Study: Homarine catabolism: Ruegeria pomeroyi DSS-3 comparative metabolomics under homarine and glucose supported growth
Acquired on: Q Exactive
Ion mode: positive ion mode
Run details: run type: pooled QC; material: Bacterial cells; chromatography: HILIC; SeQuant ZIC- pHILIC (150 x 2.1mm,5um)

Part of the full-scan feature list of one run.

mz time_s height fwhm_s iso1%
119.0822 379 9.4e4 6 -
128.0820 379 4.4e4 4 -
165.1468 379 2.1e4 32 -
120.0558 379 1.3e4 9 -
168.1231 380 1.9e4 32 -
304.2844 380 1.5e4 16 -
101.0350 380 1.5e4 14 -
237.1960 380 1.4e4 17 -
262.1243 381 2.9e4 33 -
137.0822 382 3.7e4 8 -
149.0821 382 2.1e4 7 -
148.0870 382 1.5e4 9 -
199.1693 383 2.1e4 9 -
162.1277 383 1.6e4 63 -
148.0967 384 1.9e4 7 -
231.2512 384 1.4e4 10 -
97.0653 386 1.8e4 64 -
220.1695 388 1.4e4 11 -
161.0921 389 1.3e5 41 9
512.4153 393 1.4e4 9 -
139.0977 394 1.3e5 5 -
152.0818 394 1.3e5 9 -
138.0662 394 1.3e5 6 -
156.0768 394 1.3e5 5 -
117.0661 394 1.2e5 5 -
167.0927 394 1.2e5 5 -
109.0764 394 1.2e5 5 -
115.0869 394 1.1e5 4 -
150.1026 394 1.1e5 5 -
128.0820 394 1.1e5 5 -
113.0712 394 1.1e5 6 -
168.1131 394 1.1e5 5 -
114.0664 394 1.1e5 6 -
127.0867 394 1.0e5 6 -
138.1026 394 1.0e5 7 -
87.0922 394 8.3e4 6 -
100.0510 394 7.7e4 6 -
165.1135 394 7.6e4 5 -
153.0770 394 7.6e4 6 -
139.0866 394 7.4e4 5 -
96.0561 394 6.2e4 6 -
129.1024 394 5.9e4 4 -
195.0878 394 5.0e4 6 -
142.0611 394 5.0e4 6 -
204.1238 394 5.0e4 6 -
216.1241 394 4.9e4 5 -
111.0669 394 4.5e4 8 -
99.0921 394 4.4e4 6 -
234.1346 394 4.4e4 9 -
262.1425 394 3.6e4 6 -
156.1132 394 3.5e4 5 -
85.0402 394 3.5e4 7 -
121.0762 394 3.4e4 8 -
157.0972 394 3.4e4 7 -
120.0558 394 3.3e4 7 -
153.1022 394 2.7e4 5 -
170.1288 394 2.5e4 11 -
117.1025 394 2.3e4 34 -
153.0659 394 1.8e4 11 -
240.1090 394 1.6e4 6 -
196.0810 394 1.4e4 8 -
138.0913 395 9.2e4 18 -
133.0635 395 2.4e4 21 -
108.0560 396 1.3e5 6 -
176.0930 396 1.1e5 6 -
202.1086 396 8.4e4 7 -
148.0869 396 8.2e4 6 -
102.0666 396 7.2e4 8 -
145.0972 396 6.3e4 6 -
232.1194 396 6.1e4 11 -
141.0658 396 5.5e4 6 -
233.1142 396 5.3e4 4 -
168.0768 396 4.5e4 5 -
203.1046 396 4.1e4 5 -
137.0710 396 3.2e4 10 -
114.0553 396 1.9e4 26 -
228.1231 396 1.6e4 21 -
218.2115 396 1.5e4 47 -
224.1644 396 2.1e4 37 -
258.2791 396 2.0e4 52 -
226.1073 396 1.5e4 18 -
148.0393 396 1.5e4 45 -
103.0870 397 1.2e5 7 -
119.0824 397 5.6e4 8 -
139.0502 397 3.4e4 16 -
152.1069 399 1.9e4 67 -
106.0655 402 1.4e4 12 -
142.1226 403 2.4e4 66 -
183.1016 403 1.7e4 38 -
172.1102 403 1.5e4 8 -
188.1281 404 1.9e4 59 -
123.1170 404 1.4e4 38 -
315.3004 407 5.1e4 84 -
133.0634 407 2.4e4 9 -
159.0277 408 7.2e4 19 -
142.1169 408 1.8e4 65 -
62.9825 412 4.1e4 77 -
111.0807 413 1.8e4 59 -
139.0502 416 2.9e4 6 -
133.0635 416 2.5e4 19 -
183.1603 416 1.5e4 16 -
84.0450 417 3.3e4 18 -
198.1124 417 1.7e4 29 -
130.0500 418 4.6e4 18 -
172.1695 418 1.9e4 29 -
145.0495 418 1.7e4 16 -
184.0580 418 1.4e4 15 -
148.0969 418 7.9e4 18 -
380.3368 419 1.6e4 49 -
383.2174 419 1.4e4 23 -
234.1488 420 1.5e4 22 -
211.1077 420 1.4e4 59 -
445.1647 421 4.0e4 65 -
107.9671 421 2.6e4 54 -
151.0971 422 1.7e4 13 -
89.1079 423 1.8e4 53 -
209.0687 424 1.9e4 55 -
157.1700 425 5.1e4 93 -
227.2004 425 1.6e4 34 -
175.1482 425 1.6e4 20 -
240.1704 425 1.5e4 19 -
91.0952 426 1.7e4 20 -
355.3682 426 1.4e4 8 -
212.0327 427 1.5e4 31 -
206.1024 428 1.6e4 18 -
189.1233 428 1.6e4 48 -
152.0819 428 1.4e4 16 -
237.1960 428 1.4e4 36 -
137.0820 429 4.0e4 24 -
174.1852 429 1.8e4 38 -
360.3235 429 1.7e4 44 -
168.0655 429 1.4e4 25 -
60.0582 430 8.5e4 59 -
224.1644 430 1.7e4 15 -
475.2970 431 1.7e4 8 -
189.1387 431 1.4e4 10 -
233.9148 432 1.8e4 16 -
384.0643 432 1.7e4 19 -
79.0423 432 1.6e4 35 -
101.1077 432 1.4e4 10 -
132.0770 432 1.4e4 7 -
76.0764 433 3.2e4 77 -
154.0443 433 1.9e4 41 -
89.0603 433 1.6e4 7 -
401.8874 433 1.5e4 13 -
117.1025 433 1.4e4 9 -
225.2073 434 1.2e5 134 -
152.1008 434 7.1e4 16 -
107.0720 434 5.7e4 5 -
172.9766 434 4.6e4 20 -
139.0502 434 4.3e4 11 -
316.1002 434 2.4e4 35 -
275.1035 434 1.9e4 26 -
174.1124 434 1.7e4 14 -
89.1078 434 1.6e4 7 -
610.1831 434 1.6e4 8 -
147.9837 434 1.5e4 22 -
147.0804 435 3.9e4 75 -
120.0779 435 2.8e4 26 -
166.0831 435 2.1e4 28 -
118.0518 436 9.1e4 5 -
62.9825 436 4.9e4 49 -
142.0863 436 2.6e4 56 -
319.0546 436 2.2e4 72 -
84.0580 436 2.1e4 12 -
352.2591 436 1.9e4 30 -
420.3317 436 1.7e4 6 -
469.9382 436 1.6e4 7 -
245.0954 436 1.4e4 18 -
154.0593 437 1.7e4 6 -
86.1298 438 8.0e4 13 -
91.0507 438 6.8e4 12 -
152.0707 438 4.1e4 19 -
90.0457 438 3.0e4 17 -
397.2694 438 2.8e4 15 -
115.1232 438 2.0e4 27 -
198.1293 438 1.6e4 10 -
218.2113 438 1.4e4 14 -
126.1589 439 3.9e4 12 -
102.0554 439 3.5e4 20 -
216.0665 439 3.5e4 55 -
96.0812 439 3.5e4 9 -
396.3947 439 3.3e4 35 -
139.0947 439 1.9e4 21 -
150.0584 440 6.2e4 17 -
236.0727 440 4.5e4 88 -
237.1963 440 1.7e4 7 -
143.1853 440 1.7e4 16 -
72.0451 440 1.6e4 35 -
123.9533 440 1.5e4 13 -
278.2022 440 1.4e4 11 -
107.0721 441 1.0e5 14 -
227.0649 441 3.5e4 8 -
199.1805 441 2.6e4 6 -
180.1019 441 2.4e4 10 -
213.0935 441 2.1e4 20 -
154.0770 441 2.0e4 12 -
133.0319 441 1.7e4 12 -
400.8873 442 5.7e4 103 -
197.0411 442 3.6e4 18 -
